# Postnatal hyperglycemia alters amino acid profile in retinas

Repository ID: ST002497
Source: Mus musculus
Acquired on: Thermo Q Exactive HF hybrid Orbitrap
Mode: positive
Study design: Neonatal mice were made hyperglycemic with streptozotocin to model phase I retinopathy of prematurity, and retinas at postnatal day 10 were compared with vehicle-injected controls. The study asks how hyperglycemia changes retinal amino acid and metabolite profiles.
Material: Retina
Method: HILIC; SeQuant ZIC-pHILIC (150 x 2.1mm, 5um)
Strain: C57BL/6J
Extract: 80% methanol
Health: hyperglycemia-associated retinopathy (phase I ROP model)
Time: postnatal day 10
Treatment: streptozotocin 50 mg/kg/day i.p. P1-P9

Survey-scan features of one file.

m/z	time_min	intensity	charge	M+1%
526.4315	2.56	1.3e5	-	-
582.3716	2.56	1.3e5	-	-
346.2737	2.56	1.2e5	-	-
420.3105	2.56	1.1e5	-	-
83.0498	2.56	1.1e5	-	-
570.4576	2.56	1.0e5	-	-
614.4840	2.56	1.0e5	-	-
360.3258	2.56	9.4e4	-	-
384.7721	2.56	8.4e4	-	-
572.4369	2.56	8.2e4	-	-
590.4267	2.56	7.9e4	-	-
702.5075	2.56	7.6e4	-	-
768.5899	2.56	7.4e4	-	-
734.2117	2.56	7.3e4	-	-
565.3154	2.56	7.1e4	-	-
818.6058	2.56	6.9e4	-	-
594.3123	2.56	6.7e4	-	-
334.3103	2.56	6.2e4	-	-
312.3258	2.59	5.0e5	1	21
354.3364	2.59	4.0e5	1	23
308.2945	2.59	2.8e5	1	21
350.3051	2.59	2.5e5	-	-
466.1755	2.59	2.4e5	-	-
347.2479	2.59	2.3e5	-	-
350.3262	2.59	2.0e5	-	-
223.0635	2.59	2.0e5	-	-
394.3524	2.59	1.9e5	-	-
438.3788	2.59	1.7e5	-	-
616.4633	2.59	1.7e5	1	35
327.2315	2.59	1.3e5	-	-
320.2581	2.59	1.3e5	-	-
364.2843	2.59	1.2e5	-	-
424.3628	2.59	1.0e5	-	-
405.2895	2.59	9.8e4	-	-
674.5050	2.59	9.4e4	-	-
256.8502	2.59	9.3e4	-	-
744.5543	2.59	9.2e4	-	-
634.4527	2.59	7.0e4	-	-
336.3257	2.62	3.8e5	1	22
508.3258	2.62	3.1e5	-	-
567.0273	2.62	2.9e5	3	103
294.2062	2.62	2.6e5	-	-
596.3785	2.62	2.1e5	3	91
841.5241	2.62	1.9e5	2	92
332.1191	2.62	1.8e5	-	-
356.3519	2.62	1.5e5	-	-
355.3681	2.62	1.4e5	-	-
316.2843	2.62	1.3e5	-	-
482.4050	2.62	1.3e5	-	-
553.0204	2.62	1.2e5	-	-
111.0444	2.62	1.2e5	-	-
611.7226	2.62	1.2e5	-	-
472.1787	2.62	1.0e5	-	-
270.2790	2.62	8.4e4	-	-
306.2425	2.62	8.0e4	-	-
371.2481	2.62	7.9e4	-	-
512.4156	2.62	7.6e4	-	-
303.2315	2.62	7.4e4	-	-
479.6436	2.62	7.2e4	-	-
440.3583	2.62	6.7e4	-	-
458.3477	2.62	5.5e4	-	-
500.3793	2.65	4.6e5	1	22
731.4589	2.65	3.7e5	2	70
523.0012	2.65	3.6e5	3	79
537.6765	2.65	3.2e5	3	97
552.3520	2.65	3.1e5	-	-
478.9748	2.65	2.9e5	-	-
558.4213	2.65	2.7e5	1	38
329.0048	2.65	2.5e5	-	-
293.1745	2.65	2.2e5	-	-
797.9995	2.65	2.1e5	2	61
820.0128	2.65	2.0e5	-	-
306.2788	2.65	1.6e5	-	-
464.6340	2.65	1.6e5	-	-
129.0547	2.65	1.6e5	-	-
390.2116	2.65	1.5e5	-	-
297.2422	2.65	1.5e5	-	-
449.6235	2.65	1.4e5	3	73
864.0393	2.65	1.3e5	-	-
336.3105	2.65	1.3e5	-	-
611.0538	2.65	1.3e5	-	-
348.2893	2.65	1.3e5	-	-
494.3190	2.65	1.2e5	-	-
306.3000	2.65	1.2e5	-	-
343.1986	2.65	1.1e5	-	-
329.2470	2.65	1.1e5	-	-
625.7293	2.65	9.8e4	3	135
484.3843	2.65	7.7e4	-	-
325.2007	2.65	6.9e4	-	-
493.6502	2.67	3.2e5	3	55
327.0079	2.67	3.1e5	-	-
279.1588	2.67	3.1e5	-	-
599.3798	2.67	2.9e5	-	-
404.3520	2.67	2.7e5	-	-
282.2789	2.67	2.4e5	-	-
466.2646	2.67	2.4e5	-	-
286.2374	2.67	2.2e5	-	-
314.3050	2.67	1.7e5	-	-
285.2210	2.67	1.6e5	-	-
885.5493	2.67	1.5e5	2	73
